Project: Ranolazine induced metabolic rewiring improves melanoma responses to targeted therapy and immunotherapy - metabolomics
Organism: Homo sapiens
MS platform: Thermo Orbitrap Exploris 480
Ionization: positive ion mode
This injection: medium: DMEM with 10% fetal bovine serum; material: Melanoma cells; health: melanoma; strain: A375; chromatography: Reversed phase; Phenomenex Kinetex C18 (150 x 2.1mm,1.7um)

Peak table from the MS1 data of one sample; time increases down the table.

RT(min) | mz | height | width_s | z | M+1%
1.91 | 132.035 | 5.3e4 | 2 | - | -
1.91 | 69.070 | 4.4e4 | 2 | - | -
1.92 | 229.141 | 7.9e5 | 2 | 1 | 10
1.92 | 244.227 | 7.4e5 | 1 | 1 | 15
1.92 | 345.227 | 5.5e5 | 2 | 1 | 17
1.92 | 267.156 | 2.0e5 | 3 | - | -
1.92 | 334.186 | 1.5e5 | 3 | - | -
1.92 | 337.162 | 1.4e5 | 4 | - | -
1.92 | 199.169 | 1.3e5 | 3 | - | -
1.92 | 226.217 | 9.8e4 | 4 | - | -
1.92 | 153.055 | 5.5e4 | 2 | - | -
1.92 | 228.159 | 5.3e4 | 2 | - | -
1.92 | 279.120 | 2.0e5 | 2 | - | -
1.92 | 243.120 | 1.7e5 | 2 | - | -
1.92 | 211.133 | 1.6e5 | 4 | - | -
1.92 | 128.107 | 1.4e5 | 4 | - | -
1.92 | 125.096 | 1.0e5 | 7 | - | -
1.92 | 257.139 | 9.7e4 | 3 | - | -
1.92 | 313.163 | 8.0e4 | 8 | - | -
1.92 | 395.168 | 7.0e4 | 6 | - | -
1.92 | 482.361 | 6.1e4 | 7 | - | -
1.92 | 221.138 | 5.4e4 | 1 | - | -
1.92 | 223.133 | 4.8e4 | 5 | - | -
1.92 | 437.215 | 4.3e4 | 2 | - | -
1.93 | 274.165 | 2.0e5 | 2 | - | -
1.93 | 167.107 | 1.8e5 | 9 | - | -
1.93 | 208.131 | 1.2e5 | 2 | - | -
1.93 | 239.128 | 9.2e4 | 5 | - | -
1.93 | 395.204 | 8.5e4 | 4 | - | -
1.93 | 379.173 | 7.1e4 | 5 | - | -
1.93 | 390.212 | 6.3e4 | 3 | - | -
1.93 | 387.201 | 6.3e4 | 2 | - | -
1.93 | 351.178 | 6.1e4 | 8 | - | -
1.93 | 383.168 | 6.0e4 | 6 | - | -
1.93 | 346.186 | 5.3e4 | 3 | - | -
1.93 | 302.196 | 5.3e4 | 3 | - | -
1.93 | 265.141 | 5.1e4 | 4 | - | -
1.93 | 309.227 | 8.4e5 | 2 | 1 | 18
1.93 | 186.149 | 3.5e5 | 78 | - | -
1.93 | 326.254 | 1.7e5 | 2 | - | -
1.93 | 315.264 | 1.2e5 | 1 | - | -
1.93 | 127.075 | 1.0e5 | 42 | - | -
1.93 | 314.269 | 1.0e5 | 2 | - | -
1.93 | 239.089 | 8.3e4 | 2 | - | -
1.93 | 241.144 | 8.1e4 | 9 | - | -
1.93 | 332.207 | 6.1e4 | 4 | - | -
1.93 | 453.210 | 5.7e4 | 3 | - | -
1.93 | 235.133 | 5.1e4 | 3 | - | -
1.93 | 331.209 | 8.1e5 | 2 | 1 | 15
1.93 | 251.125 | 1.6e5 | 3 | - | -
1.93 | 371.241 | 1.2e5 | 2 | - | -
1.93 | 279.156 | 1.1e5 | 4 | - | -
1.93 | 313.237 | 1.1e5 | 2 | - | -
1.93 | 207.099 | 8.8e4 | 3 | - | -
1.93 | 246.170 | 7.1e4 | 2 | - | -
1.93 | 315.180 | 6.7e4 | 4 | - | -
1.93 | 453.246 | 6.0e4 | 2 | - | -
1.93 | 139.112 | 5.6e4 | 45 | - | -
1.94 | 127.112 | 7.5e5 | 2 | 1 | 11
1.94 | 107.070 | 3.4e5 | 2 | - | -
1.94 | 302.269 | 2.7e5 | 1 | - | -
1.94 | 172.956 | 2.4e5 | 12 | - | -
1.94 | 142.123 | 1.3e5 | 5 | - | -
1.94 | 237.110 | 8.3e4 | 3 | - | -
1.94 | 177.127 | 7.9e4 | 2 | - | -
1.94 | 180.159 | 6.6e4 | 2 | - | -
1.94 | 337.126 | 6.1e4 | 2 | - | -
1.94 | 271.154 | 5.5e4 | 4 | - | -
1.94 | 212.164 | 3.2e5 | 2 | - | -
1.94 | 230.175 | 2.8e5 | 2 | - | -
1.94 | 334.295 | 1.9e5 | 1 | - | -
1.94 | 257.136 | 1.7e5 | 1 | - | -
1.94 | 252.157 | 1.5e5 | 1 | - | -
1.94 | 89.060 | 1.5e5 | 2 | - | -
1.94 | 332.170 | 9.2e4 | 2 | - | -
1.94 | 140.068 | 7.4e4 | 14 | - | -
1.94 | 235.154 | 7.1e4 | 1 | - | -
1.94 | 179.064 | 6.1e4 | 9 | - | -
1.94 | 365.157 | 5.4e4 | 6 | - | -
1.94 | 105.520 | 5.3e4 | 1 | - | -
1.94 | 104.071 | 5.1e4 | 4 | - | -
1.94 | 348.202 | 5.0e4 | 2 | - | -
1.94 | 304.176 | 4.6e4 | 2 | - | -
1.95 | 111.081 | 1.3e5 | 5 | - | -
1.95 | 324.238 | 9.2e4 | 1 | - | -
1.95 | 179.106 | 9.0e4 | 9 | - | -
1.95 | 141.127 | 6.9e4 | 2 | - | -
1.95 | 262.165 | 6.3e4 | 2 | - | -
1.95 | 503.296 | 6.2e4 | 3 | - | -
1.95 | 221.154 | 6.1e4 | 6 | - | -
1.95 | 155.993 | 5.2e4 | 5 | - | -
1.95 | 251.162 | 4.8e5 | 1 | - | -
1.95 | 211.169 | 4.6e5 | 2 | - | -
1.95 | 327.217 | 4.4e5 | 2 | - | -
1.95 | 329.193 | 2.3e5 | 2 | - | -
1.95 | 349.259 | 1.9e5 | 2 | 1 | 26
1.95 | 283.151 | 1.5e5 | 1 | - | -
1.95 | 508.376 | 1.3e5 | 7 | - | -
1.95 | 376.233 | 1.1e5 | 3 | - | -
1.95 | 193.159 | 1.0e5 | 1 | - | -
1.95 | 401.217 | 7.1e4 | 4 | - | -
1.96 | 90.008 | 2.2e5 | 3 | - | -
1.96 | 528.180 | 2.1e5 | 2 | - | -
1.96 | 381.188 | 1.3e5 | 3 | - | -
1.96 | 225.149 | 1.1e5 | 8 | - | -
1.96 | 126.972 | 1.1e5 | 9 | - | -
1.96 | 149.060 | 1.0e5 | 1 | - | -
1.96 | 353.116 | 7.3e4 | 1 | - | -
1.96 | 242.175 | 6.5e4 | 1 | - | -
1.96 | 249.110 | 6.1e4 | 6 | - | -
1.96 | 441.210 | 5.3e4 | 2 | - | -
1.96 | 141.995 | 4.4e4 | 4 | - | -
1.96 | 233.078 | 2.8e5 | 2 | - | -
1.96 | 268.063 | 8.2e4 | 1 | - | -
1.96 | 110.009 | 6.8e4 | 5 | - | -
1.97 | 183.078 | 7.6e5 | 2 | - | -
1.97 | 480.345 | 2.3e5 | 7 | - | -
1.97 | 143.107 | 1.1e5 | 8 | - | -
1.97 | 205.060 | 8.3e4 | 1 | - | -
1.97 | 172.152 | 4.6e4 | 8 | - | -
1.97 | 160.043 | 3.4e5 | 1 | - | -
1.97 | 216.196 | 2.3e5 | 1 | - | -
1.97 | 176.071 | 1.7e5 | 1 | - | -
1.97 | 129.127 | 1.7e5 | 2 | - | -
1.97 | 357.088 | 1.4e5 | 1 | - | -
1.97 | 183.138 | 1.3e5 | 10 | - | -
1.97 | 201.149 | 1.1e5 | 2 | - | -
1.97 | 197.117 | 9.1e4 | 12 | - | -
1.97 | 108.023 | 6.4e4 | 2 | - | -
1.97 | 353.194 | 5.9e4 | 4 | - | -
1.98 | 290.269 | 6.7e5 | 2 | 1 | 20
1.98 | 335.106 | 5.9e5 | 2 | - | -
1.98 | 450.212 | 4.6e5 | 1 | - | -
1.98 | 200.164 | 4.0e5 | 2 | - | -
1.98 | 301.285 | 3.7e5 | 2 | - | -
1.98 | 413.266 | 2.9e5 | 8 | 1 | 31
1.98 | 433.186 | 2.7e5 | 1 | - | -
1.98 | 687.216 | 2.0e5 | 3 | 1 | 38
1.98 | 318.191 | 1.6e5 | 2 | - | -
1.98 | 329.280 | 1.6e5 | 1 | - | -
1.98 | 450.270 | 1.4e5 | 1 | - | -
1.98 | 318.300 | 1.1e5 | 2 | - | -
1.98 | 222.146 | 1.0e5 | 2 | - | -
1.98 | 452.314 | 1.0e5 | 5 | - | -
1.98 | 77.999 | 9.5e4 | 9 | - | -
1.98 | 239.113 | 9.2e4 | 1 | - | -
1.98 | 111.117 | 7.1e4 | 1 | - | -
1.98 | 307.152 | 6.5e4 | 4 | - | -
1.98 | 351.283 | 6.4e4 | 2 | - | -
1.98 | 129.066 | 5.7e4 | 2 | - | -
1.98 | 265.201 | 4.6e5 | 2 | - | -
1.98 | 389.251 | 3.7e5 | 2 | - | -
1.98 | 384.296 | 3.3e5 | 2 | - | -
1.98 | 367.269 | 3.1e5 | 2 | - | -
1.98 | 287.183 | 3.1e5 | 2 | - | -
1.98 | 415.233 | 1.7e5 | 2 | - | -
1.98 | 455.225 | 1.4e5 | 1 | - | -
1.98 | 295.151 | 1.3e5 | 4 | - | -
1.98 | 362.225 | 1.2e5 | 78 | - | -
1.98 | 207.124 | 1.0e5 | 1 | - | -
1.98 | 323.146 | 1.0e5 | 9 | - | -
1.98 | 738.543 | 9.1e4 | 3 | - | -
1.98 | 415.763 | 7.3e4 | 3 | - | -
1.98 | 152.017 | 6.8e4 | 1 | - | -
1.98 | 223.133 | 5.3e4 | 3 | - | -
1.98 | 171.149 | 4.2e5 | 94 | - | -
1.98 | 266.173 | 3.7e5 | 1 | - | -
1.98 | 414.333 | 2.9e5 | 2 | - | -
1.98 | 112.528 | 2.5e5 | 13 | - | -
1.98 | 367.173 | 2.1e5 | 2 | - | -
1.98 | 116.524 | 1.6e5 | 6 | - | -
1.98 | 183.102 | 1.3e5 | 5 | - | -
1.98 | 68.993 | 1.2e5 | 6 | - | -
1.98 | 258.206 | 8.1e4 | 2 | - | -
1.98 | 403.215 | 5.1e4 | 2 | - | -
1.99 | 186.222 | 7.4e5 | 2 | 1 | 12
1.99 | 496.340 | 7.0e5 | 3 | 1 | 26
1.99 | 369.264 | 2.2e5 | 2 | - | -
1.99 | 362.217 | 2.0e5 | 2 | - | -
1.99 | 494.361 | 1.3e5 | 6 | - | -
1.99 | 131.974 | 1.1e5 | 11 | - | -
1.99 | 250.619 | 1.1e5 | 1 | - | -
1.99 | 229.144 | 9.6e4 | 4 | - | -
1.99 | 241.180 | 7.4e4 | 9 | - | -
1.99 | 183.988 | 7.2e4 | 5 | - | -
1.99 | 277.201 | 6.1e4 | 2 | - | -
1.99 | 105.520 | 5.7e4 | 2 | - | -
1.99 | 422.311 | 8.6e5 | 2 | 1 | 26
1.99 | 90.008 | 2.7e5 | 4 | - | -
1.99 | 186.131 | 2.7e5 | 9 | - | -
1.99 | 97.514 | 2.3e5 | 9 | - | -
1.99 | 119.014 | 2.0e5 | 10 | - | -
1.99 | 443.241 | 1.5e5 | 2 | - | -
1.99 | 167.999 | 1.4e5 | 9 | - | -
1.99 | 181.122 | 1.4e5 | 8 | - | -
1.99 | 87.081 | 1.2e5 | 4 | - | -
1.99 | 255.159 | 1.1e5 | 5 | - | -
1.99 | 296.258 | 1.1e5 | 77 | - | -
1.99 | 526.314 | 1.1e5 | 6 | - | -
1.99 | 237.149 | 1.1e5 | 6 | - | -
